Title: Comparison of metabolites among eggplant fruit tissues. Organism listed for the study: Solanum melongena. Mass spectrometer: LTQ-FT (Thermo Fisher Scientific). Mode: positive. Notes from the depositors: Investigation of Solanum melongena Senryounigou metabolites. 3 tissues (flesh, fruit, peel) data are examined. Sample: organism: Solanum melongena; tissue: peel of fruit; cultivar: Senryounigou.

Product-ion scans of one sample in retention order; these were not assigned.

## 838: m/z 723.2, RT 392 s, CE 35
m/e | rel_int
---: | ---:
381.1 | 1.00

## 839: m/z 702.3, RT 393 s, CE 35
m/e | rel_int
---: | ---:
306.5 | 0.70
318.0 | 0.13
324.8 | 0.31
342.6 | 0.78
343.4 | 0.09
360.0 | 0.48
360.9 | 0.53
496.7 | 0.87
504.6 | 0.35
518.4 | 0.41
521.0 | 0.32
522.6 | 0.37
533.4 | 1.00
587.1 | 0.14

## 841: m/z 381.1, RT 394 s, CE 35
m/e | rel_int
---: | ---:
116.1 | 0.04
201.2 | 0.05
219.2 | 0.08
311.9 | 1.00
313.0 | 0.14
314.2 | 0.11

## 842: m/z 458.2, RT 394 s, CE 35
m/e | rel_int
---: | ---:
246.3 | 0.07
265.1 | 0.05
278.0 | 0.06
289.3 | 0.04
308.2 | 0.05
324.5 | 0.07
362.1 | 1.00
362.9 | 0.04
367.0 | 0.10
411.2 | 0.06
430.1 | 0.09
441.4 | 0.07
442.5 | 0.08
449.8 | 0.09

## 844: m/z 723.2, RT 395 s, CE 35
m/e | rel_int
---: | ---:
381.1 | 1.00
564.9 | 0.03
673.5 | 0.02

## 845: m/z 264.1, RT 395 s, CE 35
m/e | rel_int
---: | ---:
228.2 | 0.24
246.0 | 1.00

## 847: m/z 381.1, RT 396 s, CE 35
m/e | rel_int
---: | ---:
201.1 | 0.04
219.1 | 0.04
312.0 | 1.00
313.0 | 0.14
314.0 | 0.12

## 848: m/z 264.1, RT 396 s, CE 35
m/e | rel_int
---: | ---:
228.1 | 0.24
246.1 | 1.00

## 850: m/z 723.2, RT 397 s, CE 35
m/e | rel_int
---: | ---:
381.0 | 1.00
591.4 | 0.09
626.3 | 0.09

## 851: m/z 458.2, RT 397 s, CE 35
m/e | rel_int
---: | ---:
184.1 | 0.05
213.2 | 0.02
272.3 | 0.22
281.8 | 0.09
324.9 | 0.05
360.6 | 0.07
362.1 | 1.00
362.7 | 0.10
375.8 | 0.24
377.3 | 0.13
396.1 | 0.03
411.2 | 0.06
429.2 | 0.03
441.1 | 0.06

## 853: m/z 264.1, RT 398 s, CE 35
m/e | rel_int
---: | ---:
228.1 | 0.25
246.0 | 1.00

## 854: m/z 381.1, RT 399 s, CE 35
m/e | rel_int
---: | ---:
312.0 | 1.00
313.0 | 0.13
314.1 | 0.10

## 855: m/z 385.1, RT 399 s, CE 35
m/e | rel_int
---: | ---:
129.1 | 0.03
147.1 | 0.09
157.0 | 0.06
193.1 | 1.00
287.5 | 0.02

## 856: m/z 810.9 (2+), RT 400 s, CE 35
m/e | rel_int
---: | ---:
666.2 | 0.15
680.1 | 0.53
681.0 | 0.11
722.5 | 0.12
723.4 | 0.06
736.6 | 1.00
737.4 | 0.18
788.2 | 0.12
793.3 | 0.09
1065.6 | 0.07
1164.6 | 0.19
1165.7 | 0.09
1221.6 | 0.09
1222.6 | 0.05

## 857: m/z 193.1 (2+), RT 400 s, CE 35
m/e | rel_int
---: | ---:
95.1 | 0.03
129.2 | 0.05
139.1 | 0.05
147.0 | 1.00
157.1 | 0.76
164.5 | 0.04
165.1 | 0.05
175.0 | 0.11

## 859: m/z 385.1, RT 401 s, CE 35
m/e | rel_int
---: | ---:
129.1 | 0.03
139.0 | 0.03
147.0 | 0.10
157.0 | 0.07
193.1 | 1.00

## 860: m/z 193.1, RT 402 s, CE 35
m/e | rel_int
---: | ---:
95.1 | 0.02
129.2 | 0.05
139.1 | 0.06
147.0 | 1.00
157.0 | 0.82
165.0 | 0.07
175.0 | 0.12

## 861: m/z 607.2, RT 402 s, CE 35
m/e | rel_int
---: | ---:
265.0 | 0.08
280.9 | 0.14
298.8 | 0.27
309.1 | 0.30
363.2 | 0.20
381.2 | 0.17
393.2 | 0.15
395.3 | 1.00
396.3 | 0.19
440.8 | 0.24
444.1 | 0.11
456.7 | 0.11
574.3 | 0.09
588.7 | 0.11

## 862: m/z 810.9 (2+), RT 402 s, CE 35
m/e | rel_int
---: | ---:
666.0 | 0.25
666.9 | 0.10
680.1 | 0.96
680.9 | 0.24
722.4 | 0.17
723.1 | 0.10
736.4 | 1.00
737.1 | 0.92
788.1 | 0.27
793.3 | 0.18
1065.5 | 0.13
1164.6 | 0.30
1165.6 | 0.17
1221.6 | 0.15

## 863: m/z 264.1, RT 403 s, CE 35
m/e | rel_int
---: | ---:
130.1 | 0.02
217.0 | 0.03
226.9 | 0.02
228.1 | 0.32
245.6 | 0.21
246.2 | 1.00
247.1 | 0.03

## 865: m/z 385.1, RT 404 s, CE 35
m/e | rel_int
---: | ---:
129.1 | 0.04
139.0 | 0.03
147.0 | 0.11
157.1 | 0.06
193.1 | 1.00
204.1 | 0.02

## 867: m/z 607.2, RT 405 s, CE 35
m/e | rel_int
---: | ---:
280.9 | 0.06
298.9 | 0.33
308.8 | 0.09
363.3 | 0.06
395.3 | 1.00
396.4 | 0.28
397.3 | 0.09
404.9 | 0.04
440.8 | 0.12
444.0 | 0.07
456.6 | 0.09
486.2 | 0.05
575.4 | 0.08
593.2 | 0.08

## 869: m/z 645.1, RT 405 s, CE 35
m/e | rel_int
---: | ---:
337.2 | 0.40
338.0 | 0.08
381.1 | 0.14
392.3 | 0.06
393.2 | 0.06
436.9 | 0.13
452.3 | 0.10
453.2 | 0.03
469.1 | 0.25
479.2 | 1.00
480.1 | 0.18
482.2 | 0.08
584.3 | 0.07
625.5 | 0.05

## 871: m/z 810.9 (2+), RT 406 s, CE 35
m/e | rel_int
---: | ---:
666.1 | 0.28
666.8 | 0.08
679.8 | 0.57
680.5 | 0.45
722.6 | 0.18
727.7 | 0.11
736.4 | 0.97
737.1 | 1.00
788.1 | 0.25
793.5 | 0.16
1065.5 | 0.09
1164.6 | 0.25
1165.6 | 0.18
1221.6 | 0.14

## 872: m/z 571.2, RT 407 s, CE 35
m/e | rel_int
---: | ---:
168.1 | 0.03
204.1 | 0.59
205.3 | 0.02
222.1 | 0.09
350.2 | 1.00
351.2 | 0.03
368.1 | 0.09
407.0 | 0.05
425.1 | 0.24
521.4 | 0.02
541.5 | 0.07
542.6 | 0.02
553.2 | 0.13

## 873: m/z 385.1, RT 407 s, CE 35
m/e | rel_int
---: | ---:
129.0 | 0.04
139.2 | 0.02
147.1 | 0.09
157.0 | 0.03
193.2 | 1.00
204.1 | 0.13
222.2 | 0.02
287.2 | 0.12
288.4 | 0.06
289.2 | 0.03
294.3 | 0.03
365.6 | 0.02
366.3 | 0.09

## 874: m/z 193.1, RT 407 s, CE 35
m/e | rel_int
---: | ---:
95.2 | 0.03
129.1 | 0.05
139.1 | 0.05
147.0 | 1.00
157.0 | 0.78
165.0 | 0.07
175.0 | 0.15

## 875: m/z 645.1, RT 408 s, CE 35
m/e | rel_int
---: | ---:
337.3 | 0.59
347.2 | 0.23
393.2 | 0.10
442.8 | 0.24
446.5 | 0.21
452.1 | 0.63
469.2 | 0.32
479.2 | 1.00
480.3 | 0.25
509.8 | 0.16
533.9 | 0.12
625.4 | 0.22
626.4 | 0.13
627.3 | 0.15

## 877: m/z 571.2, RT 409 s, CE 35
m/e | rel_int
---: | ---:
168.2 | 0.04
204.1 | 0.82
222.1 | 0.04
350.2 | 1.00
351.2 | 0.02
367.9 | 0.11
407.0 | 0.07
424.9 | 0.29
541.4 | 0.22
542.3 | 0.16
553.2 | 0.22
561.6 | 0.05

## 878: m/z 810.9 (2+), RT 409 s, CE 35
m/e | rel_int
---: | ---:
666.1 | 0.15
680.1 | 0.51
681.0 | 0.11
722.6 | 0.17
736.7 | 1.00
737.6 | 0.20
788.2 | 0.11
793.2 | 0.09
794.1 | 0.04
1065.5 | 0.07
1164.6 | 0.18
1165.6 | 0.11
1221.6 | 0.08
1222.6 | 0.06

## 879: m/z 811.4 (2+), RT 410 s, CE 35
m/e | rel_int
---: | ---:
666.2 | 0.30
680.1 | 0.73
680.9 | 0.25
722.6 | 0.20
723.7 | 0.08
736.4 | 0.75
737.2 | 1.00
788.2 | 0.24
793.3 | 0.12
994.5 | 0.10
1065.6 | 0.12
1164.5 | 0.30
1165.6 | 0.16
1221.6 | 0.14

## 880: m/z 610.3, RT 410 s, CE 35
m/e | rel_int
---: | ---:
195.2 | 0.16
236.2 | 0.08
365.3 | 0.12
366.4 | 0.05
368.3 | 0.09
397.2 | 1.00
398.3 | 0.21
436.2 | 0.12
448.2 | 0.93
449.3 | 0.26
450.3 | 0.03
463.3 | 0.03
577.3 | 0.23
578.3 | 0.07

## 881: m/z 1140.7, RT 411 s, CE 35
m/e | rel_int
---: | ---:
879.6 | 0.03
914.6 | 0.02
1010.6 | 0.05
1053.6 | 0.05
1054.6 | 0.02
1081.6 | 1.00
1082.7 | 0.55
1083.7 | 0.23
1084.7 | 0.05
1111.6 | 0.04
1121.7 | 0.40
1122.7 | 0.23
1123.7 | 0.05
1124.7 | 0.04

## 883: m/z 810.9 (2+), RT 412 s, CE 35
m/e | rel_int
---: | ---:
666.1 | 0.16
680.1 | 0.71
681.2 | 0.14
722.7 | 0.15
727.7 | 0.07
736.7 | 1.00
737.6 | 0.21
788.2 | 0.14
994.5 | 0.08
1065.5 | 0.07
1066.7 | 0.06
1164.5 | 0.16
1165.6 | 0.13
1221.6 | 0.08

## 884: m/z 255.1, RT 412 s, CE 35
m/e | rel_int
---: | ---:
123.1 | 1.00
124.1 | 0.18

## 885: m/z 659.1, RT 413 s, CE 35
m/e | rel_int
---: | ---:
337.2 | 0.22
469.1 | 0.20
470.2 | 0.03
493.1 | 1.00
494.3 | 0.11
511.2 | 0.02
562.2 | 0.03
597.3 | 0.02
641.1 | 0.04
642.3 | 0.02

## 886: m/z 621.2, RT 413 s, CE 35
m/e | rel_int
---: | ---:
245.2 | 0.13
255.2 | 0.25
265.0 | 0.13
280.9 | 0.32
298.4 | 0.12
299.1 | 0.67
322.9 | 1.00
418.7 | 0.11
430.6 | 0.09
431.3 | 0.10
454.8 | 0.28
471.1 | 0.15
488.8 | 0.29
602.9 | 0.47

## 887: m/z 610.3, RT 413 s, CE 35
m/e | rel_int
---: | ---:
195.1 | 0.13
236.2 | 0.07
355.0 | 0.16
365.4 | 0.12
366.3 | 0.06
368.3 | 0.11
397.3 | 1.00
398.4 | 0.23
436.3 | 0.10
448.3 | 0.76
449.3 | 0.20
450.4 | 0.06
484.3 | 0.07
577.4 | 0.28

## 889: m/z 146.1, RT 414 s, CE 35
m/e | rel_int
---: | ---:
60.1 | 0.21
87.1 | 1.00
88.2 | 0.04

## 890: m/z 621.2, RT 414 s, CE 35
m/e | rel_int
---: | ---:
255.1 | 0.17
281.0 | 0.29
299.0 | 1.00
322.5 | 0.15
323.1 | 0.64
418.8 | 0.17
430.7 | 0.20
436.6 | 0.18
454.7 | 0.64
470.2 | 0.21
471.0 | 0.33
488.5 | 0.31
555.6 | 0.13
602.9 | 0.26

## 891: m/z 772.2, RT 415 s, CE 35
m/e | rel_int
---: | ---:
322.9 | 0.55
324.0 | 0.35
333.1 | 0.31
364.0 | 0.38
455.2 | 0.57
471.0 | 0.29
489.1 | 0.40
517.4 | 0.40
588.3 | 0.40
606.2 | 0.88
607.2 | 0.29
610.7 | 0.40
613.2 | 1.00
620.9 | 0.29

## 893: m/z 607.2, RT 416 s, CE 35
m/e | rel_int
---: | ---:
210.9 | 0.09
255.1 | 0.15
285.0 | 1.00
322.9 | 0.38
325.2 | 0.35
342.8 | 0.33
363.3 | 0.19
395.3 | 0.54
396.4 | 0.11
417.0 | 0.10
444.0 | 0.08
457.1 | 0.32
474.9 | 0.87
588.8 | 0.28

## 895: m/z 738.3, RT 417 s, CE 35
m/e | rel_int
---: | ---:
255.1 | 1.00
268.6 | 0.12
272.9 | 0.20
281.1 | 0.44
287.1 | 0.16
299.0 | 0.70
305.0 | 0.29
322.5 | 0.34
323.1 | 0.93
324.0 | 0.15
453.0 | 0.14
454.9 | 0.14
554.2 | 0.20
572.2 | 0.64

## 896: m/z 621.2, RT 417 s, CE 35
m/e | rel_int
---: | ---:
229.1 | 0.17
255.1 | 0.34
281.0 | 0.30
298.9 | 0.62
322.4 | 0.30
323.0 | 1.00
419.1 | 0.18
454.5 | 0.47
455.1 | 0.22
488.7 | 0.33
584.9 | 0.22
601.5 | 0.28
602.5 | 0.34
603.2 | 0.50

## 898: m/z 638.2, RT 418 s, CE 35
m/e | rel_int
---: | ---:
255.1 | 0.31
281.1 | 0.18
298.9 | 0.90
322.9 | 1.00
430.8 | 0.28
436.6 | 0.11
454.8 | 0.25
470.2 | 0.20
471.0 | 0.33
488.6 | 0.56
584.8 | 0.11
601.4 | 0.09
602.6 | 0.26
620.7 | 0.21

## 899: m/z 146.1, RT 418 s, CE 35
m/e | rel_int
---: | ---:
60.0 | 0.19
87.0 | 1.00
88.1 | 0.05
127.1 | 0.03

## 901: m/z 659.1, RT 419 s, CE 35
m/e | rel_int
---: | ---:
303.0 | 0.05
337.2 | 0.19
357.4 | 0.03
469.2 | 0.38
491.3 | 0.04
493.1 | 1.00
494.1 | 0.18
511.2 | 0.06
592.5 | 0.04
625.1 | 0.04
627.6 | 0.05
628.5 | 0.04
640.8 | 0.07
642.4 | 0.08

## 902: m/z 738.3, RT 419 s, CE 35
m/e | rel_int
---: | ---:
211.1 | 0.11
245.0 | 0.16
255.2 | 0.79
256.0 | 0.19
281.1 | 0.22
299.1 | 0.66
304.9 | 0.14
322.9 | 1.00
324.0 | 0.11
554.2 | 0.21
572.2 | 0.23
575.3 | 0.18
679.8 | 0.14
720.3 | 0.33

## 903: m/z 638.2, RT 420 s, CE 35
m/e | rel_int
---: | ---:
255.2 | 0.17
273.0 | 0.15
280.9 | 0.21
298.9 | 0.87
322.9 | 1.00
339.0 | 0.11
401.2 | 0.14
430.9 | 0.28
454.1 | 0.11
454.8 | 0.29
470.4 | 0.23
488.8 | 0.56
602.9 | 0.27
620.7 | 0.24

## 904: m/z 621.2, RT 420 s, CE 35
m/e | rel_int
---: | ---:
228.9 | 0.30
281.1 | 0.39
299.0 | 1.00
322.4 | 0.51
323.1 | 0.75
351.1 | 0.31
393.9 | 0.36
427.4 | 0.29
454.6 | 1.00
470.9 | 0.33
472.8 | 0.27
576.0 | 0.26
602.2 | 0.31
602.9 | 0.38

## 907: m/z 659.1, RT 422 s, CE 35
m/e | rel_int
---: | ---:
311.1 | 0.10
337.3 | 0.14
361.1 | 0.06
427.2 | 0.04
467.4 | 0.03
469.1 | 0.31
470.2 | 0.07
493.2 | 1.00
494.2 | 0.21
511.3 | 0.04
567.4 | 0.04
626.9 | 0.08
639.2 | 0.04
640.5 | 0.04

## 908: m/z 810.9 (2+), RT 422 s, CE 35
m/e | rel_int
---: | ---:
666.1 | 0.19
680.1 | 0.61
681.0 | 0.14
722.7 | 0.15
736.7 | 1.00
737.6 | 0.12
788.1 | 0.16
793.4 | 0.12
1065.5 | 0.06
1066.6 | 0.06
1164.6 | 0.18
1165.6 | 0.11
1221.6 | 0.10
1222.7 | 0.06

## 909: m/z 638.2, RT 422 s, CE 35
m/e | rel_int
---: | ---:
254.9 | 0.15
280.9 | 0.39
298.9 | 0.48
323.0 | 1.00
339.0 | 0.12
430.9 | 0.16
452.6 | 0.13
454.7 | 0.44
470.1 | 0.14
470.8 | 0.30
488.7 | 0.49
602.6 | 0.32
607.4 | 0.11
620.6 | 0.17

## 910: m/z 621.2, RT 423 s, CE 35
m/e | rel_int
---: | ---:
228.9 | 0.37
283.2 | 0.24
299.0 | 0.54
322.9 | 1.00
454.0 | 0.42
455.0 | 0.50
458.7 | 0.28
460.1 | 0.25
525.0 | 0.31
585.9 | 0.37
589.5 | 0.25
601.2 | 0.70
602.2 | 0.75
603.4 | 0.70

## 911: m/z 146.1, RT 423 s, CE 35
m/e | rel_int
---: | ---:
60.0 | 0.20
87.0 | 1.00
88.1 | 0.04
99.0 | 0.03
127.0 | 0.11
130.0 | 0.07

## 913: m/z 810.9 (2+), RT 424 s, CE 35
m/e | rel_int
---: | ---:
666.1 | 0.28
680.1 | 1.00
681.1 | 0.19
722.4 | 0.21
723.2 | 0.19
736.4 | 0.86
737.0 | 0.92
788.1 | 0.23
789.0 | 0.11
793.6 | 0.11
1065.6 | 0.18
1164.5 | 0.27
1165.6 | 0.22
1221.6 | 0.15

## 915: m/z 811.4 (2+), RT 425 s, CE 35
m/e | rel_int
---: | ---:
666.6 | 0.09
680.1 | 0.54
681.0 | 0.15
722.7 | 0.15
727.7 | 0.07
736.7 | 1.00
737.5 | 0.16
738.2 | 0.08
788.2 | 0.17
793.7 | 0.07
1065.5 | 0.08
1164.6 | 0.23
1165.6 | 0.09
1221.6 | 0.09

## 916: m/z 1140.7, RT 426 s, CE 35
m/e | rel_int
---: | ---:
914.5 | 0.02
1010.6 | 0.03
1053.8 | 0.03
1081.6 | 1.00
1082.7 | 0.49
1083.7 | 0.19
1084.8 | 0.07
1111.8 | 0.03
1121.7 | 0.34
1122.6 | 0.17
1123.7 | 0.09
1124.8 | 0.02

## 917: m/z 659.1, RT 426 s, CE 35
m/e | rel_int
---: | ---:
224.0 | 0.11
337.2 | 0.19
439.6 | 0.04
465.9 | 0.10
467.1 | 0.06
469.4 | 0.32
470.2 | 0.07
482.2 | 0.15
493.2 | 1.00
494.2 | 0.12
608.2 | 0.05
613.2 | 0.04
621.5 | 0.03
641.1 | 0.13

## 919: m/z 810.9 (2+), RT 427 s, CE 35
m/e | rel_int
---: | ---:
665.9 | 0.19
666.6 | 0.15
680.1 | 0.89
681.1 | 0.20
722.4 | 0.17
723.1 | 0.15
736.4 | 0.97
737.1 | 1.00
788.2 | 0.21
1065.5 | 0.12
1164.5 | 0.29
1165.7 | 0.20
1166.6 | 0.09
1221.6 | 0.17

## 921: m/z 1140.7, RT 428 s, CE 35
m/e | rel_int
---: | ---:
1010.7 | 0.03
1053.7 | 0.05
1054.7 | 0.02
1081.7 | 1.00
1082.6 | 0.51
1083.7 | 0.26
1084.6 | 0.07
1121.7 | 0.41
1122.7 | 0.26
1123.8 | 0.08
1124.8 | 0.03

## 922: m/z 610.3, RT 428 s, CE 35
m/e | rel_int
---: | ---:
195.2 | 0.14
224.2 | 0.04
236.2 | 0.07
365.2 | 0.12
368.3 | 0.10
397.2 | 1.00
398.3 | 0.23
399.4 | 0.05
436.2 | 0.12
448.3 | 0.94
449.3 | 0.25
450.3 | 0.05
577.3 | 0.25
578.4 | 0.08

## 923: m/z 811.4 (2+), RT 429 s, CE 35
m/e | rel_int
---: | ---:
665.8 | 0.08
666.6 | 0.11
679.8 | 0.37
680.6 | 0.40
722.3 | 0.12
723.1 | 0.09
736.7 | 1.00
737.6 | 0.21
788.1 | 0.15
793.6 | 0.10
1065.5 | 0.09
1164.6 | 0.19
1165.6 | 0.13
1221.7 | 0.09

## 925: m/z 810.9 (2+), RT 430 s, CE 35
m/e | rel_int
---: | ---:
666.0 | 0.16
680.1 | 0.53
681.1 | 0.08
722.6 | 0.13
727.6 | 0.06
736.6 | 1.00
737.6 | 0.16
788.1 | 0.15
788.9 | 0.06
793.4 | 0.09
1065.5 | 0.08
1164.5 | 0.18
1165.6 | 0.12
1221.7 | 0.08

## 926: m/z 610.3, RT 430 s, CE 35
m/e | rel_int
---: | ---:
195.1 | 0.14
236.2 | 0.10
365.3 | 0.14
366.3 | 0.05
368.1 | 0.09
396.5 | 0.06
397.2 | 0.88
398.3 | 0.25
399.4 | 0.04
436.2 | 0.13
448.3 | 1.00
449.3 | 0.23
577.3 | 0.23
578.4 | 0.06

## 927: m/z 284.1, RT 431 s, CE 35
m/e | rel_int
---: | ---:
152.1 | 1.00
153.1 | 0.04

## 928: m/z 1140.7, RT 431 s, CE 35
m/e | rel_int
---: | ---:
1010.5 | 0.04
1011.6 | 0.06
1053.6 | 0.04
1054.6 | 0.04
1055.8 | 0.02
1081.6 | 1.00
1082.7 | 0.56
1083.6 | 0.21
1084.8 | 0.06
1111.7 | 0.04
1121.7 | 0.44
1122.6 | 0.23
1123.6 | 0.07
1124.5 | 0.04

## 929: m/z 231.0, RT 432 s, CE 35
m/e | rel_int
---: | ---:
86.1 | 0.14
114.0 | 0.08
142.1 | 0.30
158.0 | 0.14
170.1 | 0.12
184.1 | 0.21
186.2 | 0.07
194.1 | 0.16
196.2 | 0.10
202.2 | 0.20
203.6 | 0.12
212.1 | 1.00
213.2 | 0.35
214.2 | 0.53

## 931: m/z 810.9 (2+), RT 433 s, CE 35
m/e | rel_int
---: | ---:
665.9 | 0.14
666.6 | 0.16
680.1 | 1.00
681.1 | 0.21
722.4 | 0.14
727.7 | 0.13
736.4 | 0.91
737.0 | 0.94
788.1 | 0.27
793.4 | 0.17
1065.5 | 0.20
1164.6 | 0.24
1165.6 | 0.24
1221.7 | 0.19

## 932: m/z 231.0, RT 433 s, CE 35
m/e | rel_int
---: | ---:
98.1 | 0.06
114.0 | 0.09
118.0 | 0.07
142.1 | 0.42
154.4 | 0.06
170.2 | 0.09
172.1 | 0.14
182.2 | 0.11
184.3 | 0.11
194.1 | 0.25
202.2 | 0.19
212.2 | 1.00
213.3 | 0.45
214.2 | 0.27

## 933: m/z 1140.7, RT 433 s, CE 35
m/e | rel_int
---: | ---:
1010.5 | 0.04
1011.7 | 0.02
1053.6 | 0.04
1055.6 | 0.03
1081.6 | 1.00
1082.7 | 0.63
1083.7 | 0.25
1084.8 | 0.07
1111.4 | 0.03
1121.7 | 0.36
1122.6 | 0.24
1123.7 | 0.07
1124.6 | 0.02

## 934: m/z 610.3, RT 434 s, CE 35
m/e | rel_int
---: | ---:
174.2 | 0.04
195.1 | 0.14
236.3 | 0.08
365.4 | 0.11
366.3 | 0.05
368.3 | 0.09
369.4 | 0.04
397.2 | 0.98
398.2 | 0.25
436.2 | 0.13
448.2 | 1.00
449.3 | 0.25
577.3 | 0.24
578.3 | 0.08

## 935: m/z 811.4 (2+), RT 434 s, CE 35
m/e | rel_int
---: | ---:
665.8 | 0.12
666.6 | 0.12
680.1 | 0.53
680.9 | 0.09
722.6 | 0.16
736.6 | 1.00
737.5 | 0.16
788.2 | 0.22
793.4 | 0.07
994.4 | 0.07
1065.5 | 0.09
1164.5 | 0.19
1165.6 | 0.12
1221.7 | 0.08

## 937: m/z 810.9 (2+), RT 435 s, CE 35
m/e | rel_int
---: | ---:
666.0 | 0.16
680.1 | 0.71
681.1 | 0.09
722.4 | 0.09
723.1 | 0.10
736.7 | 1.00
737.6 | 0.26
788.0 | 0.11
788.6 | 0.13
793.5 | 0.09
1065.5 | 0.09
1164.6 | 0.23
1165.6 | 0.10
1221.6 | 0.08

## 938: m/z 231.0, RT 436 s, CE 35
m/e | rel_int
---: | ---:
86.3 | 0.08
142.2 | 0.12
147.9 | 0.10
166.4 | 0.08
168.0 | 0.06
170.0 | 0.08
175.3 | 0.09
182.1 | 0.08
186.0 | 0.06
194.2 | 0.17
202.3 | 0.16
212.2 | 1.00
213.1 | 0.33
214.3 | 0.12

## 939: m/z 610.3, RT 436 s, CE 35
m/e | rel_int
---: | ---:
195.2 | 0.19
236.2 | 0.09
365.2 | 0.14
366.3 | 0.04
368.2 | 0.13
396.4 | 0.06
397.3 | 0.96
398.3 | 0.24
399.4 | 0.05
436.2 | 0.13
448.2 | 1.00
449.3 | 0.26
577.3 | 0.29
578.3 | 0.08

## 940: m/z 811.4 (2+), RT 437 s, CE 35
m/e | rel_int
---: | ---:
665.9 | 0.10
666.6 | 0.17
679.9 | 0.58
680.6 | 0.58
722.4 | 0.15
723.2 | 0.11
736.4 | 0.98
737.1 | 1.00
788.2 | 0.35
994.5 | 0.09
1065.4 | 0.12
1164.6 | 0.30
1165.5 | 0.19
1221.7 | 0.12

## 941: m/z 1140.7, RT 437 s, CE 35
m/e | rel_int
---: | ---:
1010.8 | 0.04
1053.5 | 0.04
1054.6 | 0.03
1081.6 | 1.00
1082.6 | 0.58
1083.7 | 0.24
1084.6 | 0.05
1111.7 | 0.02
1112.6 | 0.03
1121.7 | 0.39
1122.7 | 0.23
1123.7 | 0.09

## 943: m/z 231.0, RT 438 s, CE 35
m/e | rel_int
---: | ---:
142.2 | 0.16
148.3 | 0.14
165.9 | 0.10
170.2 | 0.10
175.1 | 0.10
182.2 | 0.12
184.1 | 0.22
187.1 | 0.10
193.2 | 0.15
194.4 | 0.14
202.2 | 0.17
212.2 | 1.00
213.2 | 0.29
214.2 | 0.12

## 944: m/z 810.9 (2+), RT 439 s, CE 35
m/e | rel_int
---: | ---:
665.8 | 0.09
666.6 | 0.11
679.9 | 0.33
680.6 | 0.28
722.7 | 0.13
736.7 | 1.00
737.6 | 0.12
787.9 | 0.08
788.6 | 0.08
793.3 | 0.07
1065.5 | 0.07
1164.6 | 0.18
1165.6 | 0.12
1221.6 | 0.09

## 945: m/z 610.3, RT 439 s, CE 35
m/e | rel_int
---: | ---:
195.2 | 0.16
236.3 | 0.08
365.3 | 0.14
366.3 | 0.05
368.3 | 0.12
397.2 | 1.00
398.4 | 0.23
399.3 | 0.04
436.2 | 0.14
448.3 | 0.98
449.3 | 0.23
577.3 | 0.24
578.4 | 0.09
592.3 | 0.04

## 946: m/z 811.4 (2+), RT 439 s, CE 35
m/e | rel_int
---: | ---:
665.9 | 0.13
666.7 | 0.09
679.9 | 0.28
680.5 | 0.23
681.5 | 0.05
722.6 | 0.14
736.6 | 1.00
737.6 | 0.16
788.1 | 0.14
1065.5 | 0.09
1164.6 | 0.19
1165.6 | 0.10
1221.6 | 0.07
1222.6 | 0.05

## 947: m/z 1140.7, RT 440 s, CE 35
m/e | rel_int
---: | ---:
1010.7 | 0.07
1011.6 | 0.02
1053.7 | 0.04
1054.8 | 0.03
1055.7 | 0.02
1081.6 | 1.00
1082.7 | 0.61
1083.6 | 0.19
1084.7 | 0.08
1111.9 | 0.05
1121.6 | 0.42
1122.7 | 0.25
1123.7 | 0.12
1124.8 | 0.03

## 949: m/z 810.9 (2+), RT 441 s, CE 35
m/e | rel_int
---: | ---:
666.1 | 0.15
680.1 | 0.64
681.1 | 0.11
722.6 | 0.16
723.5 | 0.06
736.6 | 1.00
737.7 | 0.23
788.1 | 0.22
793.3 | 0.08
1065.4 | 0.08
1164.6 | 0.20
1165.7 | 0.10
1221.6 | 0.10
1222.5 | 0.08

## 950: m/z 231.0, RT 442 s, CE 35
m/e | rel_int
---: | ---:
142.0 | 0.41
146.9 | 0.12
166.2 | 0.18
168.1 | 0.11
184.1 | 0.32
185.1 | 0.13
194.2 | 0.46
196.2 | 0.11
202.1 | 0.52
204.1 | 0.15
211.2 | 0.14
212.3 | 1.00
213.2 | 0.57
214.3 | 0.39

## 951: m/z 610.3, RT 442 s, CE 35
m/e | rel_int
---: | ---:
195.2 | 0.16
236.3 | 0.09
365.3 | 0.11
366.3 | 0.03
368.2 | 0.09
397.2 | 1.00
398.3 | 0.21
399.3 | 0.04
436.1 | 0.16
448.2 | 0.92
449.2 | 0.21
450.3 | 0.04
577.3 | 0.24
578.3 | 0.09

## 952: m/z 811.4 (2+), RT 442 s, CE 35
m/e | rel_int
---: | ---:
665.8 | 0.13
666.6 | 0.08
680.1 | 0.55
681.1 | 0.11
722.6 | 0.12
727.8 | 0.08
736.6 | 1.00
737.5 | 0.17
787.9 | 0.08
788.6 | 0.10
1065.5 | 0.08
1164.6 | 0.18
1165.7 | 0.10
1221.5 | 0.08

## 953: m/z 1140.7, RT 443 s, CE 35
m/e | rel_int
---: | ---:
914.9 | 0.02
1010.7 | 0.06
1011.7 | 0.03
1053.7 | 0.06
1054.7 | 0.03
1081.6 | 1.00
1082.6 | 0.59
1083.6 | 0.26
1084.7 | 0.07
1111.6 | 0.04
1121.7 | 0.51
1122.7 | 0.32
1123.7 | 0.09
1124.7 | 0.05

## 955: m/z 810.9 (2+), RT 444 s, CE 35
m/e | rel_int
---: | ---:
666.1 | 0.27
680.1 | 0.95
681.1 | 0.18
722.6 | 0.24
736.4 | 0.95
737.1 | 1.00
788.2 | 0.26
789.2 | 0.09
793.7 | 0.10
1065.5 | 0.16
1164.5 | 0.25
1165.6 | 0.17
1221.6 | 0.17
1222.6 | 0.10

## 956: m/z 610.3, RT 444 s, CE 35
m/e | rel_int
---: | ---:
174.2 | 0.04
195.1 | 0.16
236.3 | 0.09
365.3 | 0.10
368.2 | 0.09
396.5 | 0.07
397.3 | 0.89
398.3 | 0.24
436.1 | 0.14
448.3 | 1.00
449.3 | 0.21
577.4 | 0.25
578.4 | 0.11
592.4 | 0.04

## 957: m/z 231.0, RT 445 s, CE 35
m/e | rel_int
---: | ---:
86.2 | 0.08
129.0 | 0.10
142.0 | 0.13
157.9 | 0.08
167.9 | 0.07
172.0 | 0.09
184.2 | 0.52
185.0 | 0.10
186.1 | 0.08
194.1 | 0.20
202.2 | 0.07
212.1 | 1.00
213.2 | 0.28
214.1 | 0.20
